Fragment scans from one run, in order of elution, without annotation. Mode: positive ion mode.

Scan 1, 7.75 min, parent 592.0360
m/e	Height (%)
372.147	100.0
592.034	53.7
374.145	38.9
258.125	24.4
574.023	7.4
454.071	6.7
354.137	5.9
429.990	4.7
96.080	4.5
260.122	4.2
373.151	4.0

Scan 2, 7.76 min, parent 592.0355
m/e	Height (%)
372.147	100.0
592.034	56.8
374.144	36.8
258.124	25.7
574.023	8.0
454.072	7.0
354.137	6.4
429.991	5.1
96.080	4.4
260.121	4.3

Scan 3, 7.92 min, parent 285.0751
m/e	Height (%)
285.073	100.0
267.138	1.6
225.127	1.4
257.153	1.3
267.174	1.3
239.143	1.2
221.116	1.0
257.115	1.0
243.136	0.9
157.101	0.9
211.112	0.9
225.090	0.7
225.164	0.7
240.231	0.7
197.132	0.6
239.178	0.6
229.121	0.6
211.148	0.6
193.122	0.6

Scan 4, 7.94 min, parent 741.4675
m/e	Height (%)
741.466	100.0
681.444	14.7
682.446	3.3
723.449	2.2
663.439	1.9
251.004	0.9
476.223	0.9
89.020	0.7
332.384	0.7
555.356	0.7
67.970	0.6
234.151	0.6
195.051	0.6

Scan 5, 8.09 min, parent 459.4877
m/e	Height (%)
230.247	100.0
51.026	9.9
374.994	7.2
286.997	7.0
95.928	6.8
406.111	6.6
258.182	6.6
437.398	6.5
295.899	6.4
257.159	6.4
110.914	6.3
385.127	6.1
127.130	6.0
385.201	5.9
123.961	5.7
53.072	5.7

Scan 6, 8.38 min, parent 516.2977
m/e	Height (%)
184.073	100.0
104.106	14.7
185.076	11.3
186.077	8.2
105.110	5.0

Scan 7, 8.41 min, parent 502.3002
m/e	Height (%)
484.243	100.0
440.280	69.2
484.310	57.7
361.180	53.4
244.147	37.9
202.175	37.5
498.916	35.9
151.075	34.9
472.551	34.8
205.120	34.7
233.119	34.4
133.101	34.2
268.336	34.0
213.755	33.1
290.131	32.9
345.281	32.9
284.350	32.6
358.220	32.6
149.096	32.6
168.950	32.2
187.046	31.6
165.089	31.3
195.214	30.3
70.075	29.8
121.946	29.6
115.935	29.3
98.102	28.7
182.893	28.7

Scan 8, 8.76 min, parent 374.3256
m/e	Height (%)
255.231	100.0
374.324	21.9

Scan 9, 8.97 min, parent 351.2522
m/e	Height (%)
259.205	100.0
161.132	43.1
241.194	39.4
175.147	24.8
147.116	20.3
231.210	16.4
121.100	11.6
149.132	11.5
133.101	10.8
163.148	10.7
135.116	10.5
173.132	10.1
119.085	9.9
171.116	9.7
159.116	9.4
95.085	8.0
109.100	8.0
319.228	8.0
185.132	7.9
163.111	6.8
189.127	6.6
107.085	6.4
145.101	6.2
277.216	6.2
199.147	6.0
231.176	5.9
217.195	5.5
81.069	5.0

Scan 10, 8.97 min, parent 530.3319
m/e	Height (%)
432.345	100.0
132.065	9.3
494.105	5.5
107.085	4.0

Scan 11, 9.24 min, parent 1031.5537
m/e	Height (%)
1031.549	100.0
1013.537	50.5
789.447	12.9
864.345	7.9
207.139	7.6
638.935	6.3
602.775	5.9
928.581	5.9
424.424	5.7
356.158	5.7
638.068	5.5
63.895	5.4
290.767	5.3
539.241	5.1
125.095	4.8
357.965	4.7
300.315	4.6

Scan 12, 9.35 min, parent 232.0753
m/e	Height (%)
232.077	100.0
105.033	15.7
204.080	14.3
220.030	14.2
222.090	10.0
160.030	8.5
188.025	7.8
212.025	7.1
184.030	6.4
196.030	6.4
192.020	6.0
136.030	5.5
217.100	4.5
208.029	4.0
216.020	3.6
150.046	3.4
112.030	3.2
110.015	2.5
230.035	2.5
148.030	2.5
226.041	2.4
202.041	1.9
164.026	1.7
86.015	1.6
172.031	1.6
178.041	1.6
134.016	1.6
174.047	1.5

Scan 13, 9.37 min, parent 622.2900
m/e	Height (%)
524.312	100.0
622.287	36.1
525.315	17.0
506.301	15.5
604.277	9.0
488.287	4.4

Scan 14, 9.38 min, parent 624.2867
m/e	Height (%)
526.310	100.0
624.284	46.8
508.299	19.3
606.275	12.8
490.287	6.1
588.269	4.4

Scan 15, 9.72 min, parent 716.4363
m/e	Height (%)
71.053	100.0
144.919	95.3
195.086	93.1
468.915	87.9
220.802	87.8
591.001	87.8
164.848	85.2
141.938	82.3
63.983	80.9
105.021	77.7
261.892	76.9
84.915	74.1
100.137	70.7
70.026	70.5

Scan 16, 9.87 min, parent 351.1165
m/e	Height (%)
351.116	100.0
274.119	82.1
259.095	6.2
275.122	5.9
276.125	5.7
245.080	4.0

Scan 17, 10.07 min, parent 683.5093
m/e	Height (%)
109.101	100.0
105.069	99.4
123.117	76.6
107.085	70.2
133.101	66.3
189.127	64.3
207.137	62.9
93.070	61.1
663.670	48.3
147.080	47.4
225.128	47.4
151.075	46.3
175.111	45.9
328.713	45.2
109.064	44.7
179.104	44.7
665.398	44.2
92.997	43.8
329.171	43.4
163.113	43.3
149.096	43.2
119.085	42.4
491.873	42.2
360.249	40.6
191.143	39.7
181.836	38.7
187.110	38.6
81.069	37.9

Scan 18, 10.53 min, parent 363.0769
m/e	Height (%)
363.077	100.0
348.053	0.6

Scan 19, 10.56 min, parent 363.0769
m/e	Height (%)
363.077	100.0
348.054	0.6

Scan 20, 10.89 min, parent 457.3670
m/e	Height (%)
457.373	100.0
109.101	19.9
121.101	19.7
439.363	17.4
97.101	15.9
161.132	15.8
275.165	15.8
123.116	15.1
135.116	14.5
133.101	14.0
69.070	12.8
163.112	12.1
147.117	11.9
331.265	11.7
187.149	10.7
327.233	10.3
135.080	10.0
83.085	9.9
159.117	9.8
107.086	9.7
137.133	9.5
149.097	9.2
95.085	8.9
157.102	8.8
303.233	8.5
201.128	8.5
215.143	8.1
137.096	8.0

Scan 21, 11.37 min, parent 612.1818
m/e	Height (%)
357.067	100.0
355.069	67.3
239.094	63.1
91.057	51.1
299.061	43.1
356.069	38.1
301.058	37.7
167.055	31.8
241.091	27.6
375.077	26.5
420.993	21.6
240.095	20.4
300.061	19.9
373.079	18.8
285.008	17.4
287.011	13.0
114.073	12.9
303.020	12.5
288.984	12.0
305.020	10.2
304.020	8.3
374.080	8.3
270.976	7.9
286.009	7.9
169.051	7.7
346.972	7.7
221.083	7.3
417.034	7.2

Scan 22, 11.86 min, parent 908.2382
m/e	Height (%)
355.069	100.0
299.060	80.9
359.027	75.4
373.079	31.5
223.062	31.2
285.009	25.6
303.021	16.7
286.989	16.6
91.057	16.3
225.043	15.5
268.978	14.1
167.055	12.0
281.049	10.5
230.237	7.2
170.193	6.9
102.971	6.1
546.095	6.0
421.304	6.0
365.971	6.0
371.104	5.9
106.961	5.7
60.028	5.2

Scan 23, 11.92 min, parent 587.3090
m/e	Height (%)
531.244	100.0
475.182	85.4
419.121	15.3
59.027	4.8

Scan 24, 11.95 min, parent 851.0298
m/e	Height (%)
506.967	100.0
508.967	73.6
851.027	53.8
505.968	29.4
529.983	29.0
507.968	25.7
531.983	22.0
528.984	7.5
488.954	7.3
530.985	6.0
504.967	5.2
490.955	4.0

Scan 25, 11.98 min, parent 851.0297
m/e	Height (%)
506.967	100.0
508.968	84.4
851.025	60.5
529.983	28.5
531.981	24.0
505.971	16.1
507.970	10.2
419.982	5.6
457.372	5.3
827.920	5.2
595.051	5.2
306.282	5.2
172.950	5.1
193.203	4.9
273.729	4.9
257.211	4.8
259.881	4.7
137.950	4.6
78.888	4.5
56.947	4.4
79.884	4.3

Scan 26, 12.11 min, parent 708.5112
m/e	Height (%)
551.326	100.0
495.263	83.2
607.388	40.4
663.450	5.6
439.202	5.4

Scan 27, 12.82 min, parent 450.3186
m/e	Height (%)
450.317	100.0
360.322	99.9
358.307	24.6
404.314	7.9

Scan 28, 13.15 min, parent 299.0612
m/e	Height (%)
282.278	100.0

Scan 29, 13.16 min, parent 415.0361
m/e	Height (%)
344.975	100.0
91.057	42.9
415.034	25.0
114.073	18.4
367.989	11.5
362.986	8.1
119.085	7.8
326.962	6.5

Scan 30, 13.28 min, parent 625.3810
m/e	Height (%)
513.254	100.0
457.192	53.9
401.130	13.9

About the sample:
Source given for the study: environmental samples
Acquired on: LTQ Orbitrap Elite
Extract: PPL solid-phase extraction
Material: seawater dissolved organic matter
Setting: coastal pier, diel sampling
Method: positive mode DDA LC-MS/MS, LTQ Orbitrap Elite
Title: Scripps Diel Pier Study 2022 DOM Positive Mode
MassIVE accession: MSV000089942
